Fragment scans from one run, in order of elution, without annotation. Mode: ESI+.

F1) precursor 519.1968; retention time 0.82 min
416.218 8
437.195 100
459.179 24
502.292 6
519.201 31

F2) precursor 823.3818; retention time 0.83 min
409.168 37
437.195 100
438.198 5
453.171 14
454.169 7
455.170 14
806.558 7
823.385 72

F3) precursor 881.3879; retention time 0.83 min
453.167 24
467.186 100
881.392 21

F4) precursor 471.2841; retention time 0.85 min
59.063 23
89.059 2
133.085 3
177.112 1
216.204 1
327.201 1
328.206 2
384.239 1
453.344 1
454.350 21
462.831 5
471.285 100

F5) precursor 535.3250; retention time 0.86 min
437.198 3
453.171 30
475.153 7
535.329 100

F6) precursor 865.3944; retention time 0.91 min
337.116 7
437.194 5
451.187 100
453.171 44
865.393 32

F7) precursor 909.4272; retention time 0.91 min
453.169 13
495.215 100
909.425 26

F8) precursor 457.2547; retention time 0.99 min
59.062 6
119.085 4
133.101 5
135.080 2
159.113 2
161.131 18
177.121 1
180.975 1
281.133 1
337.210 2
355.213 1
380.319 1
386.324 1
397.137 3
399.262 1
404.333 2
422.347 2
439.348 1
440.256 2
440.340 2
448.324 1
457.254 100

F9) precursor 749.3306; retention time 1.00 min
335.127 20
437.150 6
437.197 100
732.525 20
749.339 19

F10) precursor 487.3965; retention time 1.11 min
88.113 100
89.116 30
399.252 7
400.255 17

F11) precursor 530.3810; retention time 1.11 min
86.098 5
88.114 7
89.057 5
115.089 5
132.116 16
132.138 100
133.086 5
263.236 6
279.234 8
281.247 20
297.239 5
299.263 6
317.258 6
372.227 5
373.233 9
399.244 6
425.348 7
431.367 4
443.272 7
477.391 11
477.410 5
495.401 26
513.343 4
513.392 100

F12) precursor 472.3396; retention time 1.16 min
74.098 30
119.086 4
199.073 2
299.162 5
377.342 2
391.356 5
395.356 2
399.252 31
401.342 2
419.348 5
437.356 2
455.246 9
455.374 6
472.341 100

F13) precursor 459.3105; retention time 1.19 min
59.062 13
60.064 2
199.071 2
299.162 3
300.161 4
377.196 1
378.343 3
399.251 3
399.268 1
400.255 31
401.255 4
406.346 2
442.237 4
442.362 2
459.313 100

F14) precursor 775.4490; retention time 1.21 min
377.207 21
421.234 100
775.454 27

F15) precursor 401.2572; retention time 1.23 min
57.072 3
101.095 3
143.010 2
199.072 13
200.076 10
201.077 13
299.161 7
300.165 15
301.168 34
401.258 100

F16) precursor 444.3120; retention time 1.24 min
199.072 12
299.162 19
399.253 100
427.307 8
444.314 43

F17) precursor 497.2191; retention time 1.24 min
99.092 2
162.946 8
281.046 13
337.108 48
497.221 100

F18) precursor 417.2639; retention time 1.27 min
199.072 10
200.077 5
299.164 7
300.166 15
400.254 100
417.262 33

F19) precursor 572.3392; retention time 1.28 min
133.087 2
179.145 3
184.073 31
185.079 2
239.168 5
277.221 1
295.230 3
422.241 3
519.416 4
537.405 2
537.431 3
555.332 1
555.419 13
572.338 100

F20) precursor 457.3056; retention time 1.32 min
59.063 31
299.161 2
399.249 13
457.305 100

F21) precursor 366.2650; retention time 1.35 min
88.113 100
89.061 4
133.088 5
195.123 17
274.231 4
349.296 64
366.265 24

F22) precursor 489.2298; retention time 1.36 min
59.062 18
105.069 2
119.085 3
120.091 2
135.079 2
245.155 1
281.131 1
321.242 2
369.169 1
392.345 2
409.377 2
415.209 2
416.218 6
418.386 1
431.177 1
436.396 3
454.400 1
471.292 1
471.342 1
472.281 6
472.373 1
489.230 100

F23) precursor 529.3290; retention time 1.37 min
59.062 6
89.065 1
119.032 1
119.042 1
119.087 1
133.086 1
159.109 1
175.098 3
177.112 1
214.142 1
230.221 1
231.158 2
232.162 1
301.137 1
342.196 1
364.311 1
387.285 1
388.291 9
406.389 1
409.156 1
412.366 1
415.203 1
436.776 1
458.382 1
469.165 2
469.314 3
476.388 5
494.386 7
511.316 2
512.401 10
520.866 5
529.325 100

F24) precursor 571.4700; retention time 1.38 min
59.062 18
104.107 6
105.109 5
125.003 5
184.073 100
185.075 18
293.208 5
511.334 11
553.353 17
554.405 16
554.430 5
569.544 6

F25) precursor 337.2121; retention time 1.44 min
59.062 100
279.093 6
337.213 79

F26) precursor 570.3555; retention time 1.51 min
104.108 2
125.001 1
133.085 1
184.074 15
436.273 1
469.392 1
510.267 1
511.277 3
535.401 2
552.323 1
552.347 4
553.428 8
568.544 1
570.357 100

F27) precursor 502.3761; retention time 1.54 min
121.065 5
133.086 7
165.090 6
247.204 6
291.233 13
359.206 32
361.271 4
399.250 4
443.275 34
485.286 6
485.348 100

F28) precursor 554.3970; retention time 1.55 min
184.073 12
478.329 7
496.341 100
554.395 17

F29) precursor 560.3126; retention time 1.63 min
104.106 1
133.086 1
162.954 1
305.247 1
403.237 1
437.207 1
501.242 15
507.428 1
518.320 1
525.441 2
543.390 5
543.440 2
560.313 100

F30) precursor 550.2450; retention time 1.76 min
119.085 29
133.065 7
149.023 96
184.075 9
205.087 55
235.149 4
237.165 22
279.123 6
309.135 11
413.195 6
491.246 6
533.292 100
550.252 52

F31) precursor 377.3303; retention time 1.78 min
59.062 16
149.021 5
151.091 5
195.123 14
217.048 16
217.057 6
256.963 100
261.057 13
317.022 5
319.200 26
359.248 12
359.298 5

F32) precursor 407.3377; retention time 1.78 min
59.062 1
88.113 3
89.062 5
89.114 2
105.069 2
129.097 1
131.076 1
133.073 4
133.086 4
149.024 22
155.012 3
177.105 2
195.123 2
225.047 3
239.149 16
285.252 4
291.236 4
301.145 6
319.249 2
325.206 31
347.172 3
347.196 3
349.203 13
371.284 5
389.216 4
389.360 2
390.320 2
407.335 100

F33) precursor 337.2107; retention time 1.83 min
59.062 100
89.059 18
90.065 6
133.084 11
151.096 60
152.098 29
279.090 16
319.196 61
320.289 58
337.214 76

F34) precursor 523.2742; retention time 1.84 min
59.062 12
104.107 22
105.110 5
125.001 5
184.073 100
185.076 31
505.348 79
505.431 8
521.697 5
523.268 47

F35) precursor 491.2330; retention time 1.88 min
165.030 7
183.041 11
211.132 14
229.003 35
239.160 14
275.200 6
379.111 7
435.171 100
491.235 25

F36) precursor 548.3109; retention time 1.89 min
104.106 4
119.084 6
133.063 1
184.074 2
263.129 2
397.203 2
411.185 1
489.241 20
531.278 22
548.316 100

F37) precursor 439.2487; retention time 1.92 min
135.082 6
207.102 5
263.129 5
319.195 100
320.199 6
379.217 22
422.358 7
439.250 62

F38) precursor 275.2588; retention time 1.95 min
89.059 17
107.072 55
113.951 38
121.102 13
131.080 7
154.973 44
156.060 22
256.962 100

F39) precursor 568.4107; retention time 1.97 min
184.073 12
492.346 7
510.358 100
568.410 17

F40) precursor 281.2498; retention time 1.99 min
121.028 6
122.031 4
149.023 54
150.027 67
151.028 100
206.086 7
207.093 22
281.247 8

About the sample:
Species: Homo sapiens
This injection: clinical group: Diabetic; material: plasma; neuropathy: Neuropathy; method: reversed-phase LC-MS QTOF positive mode
Dataset: Metabolomics Workbench ST000744 - GNPS - Metabolomics of intensive weight management clinic (IWMC) weight loss
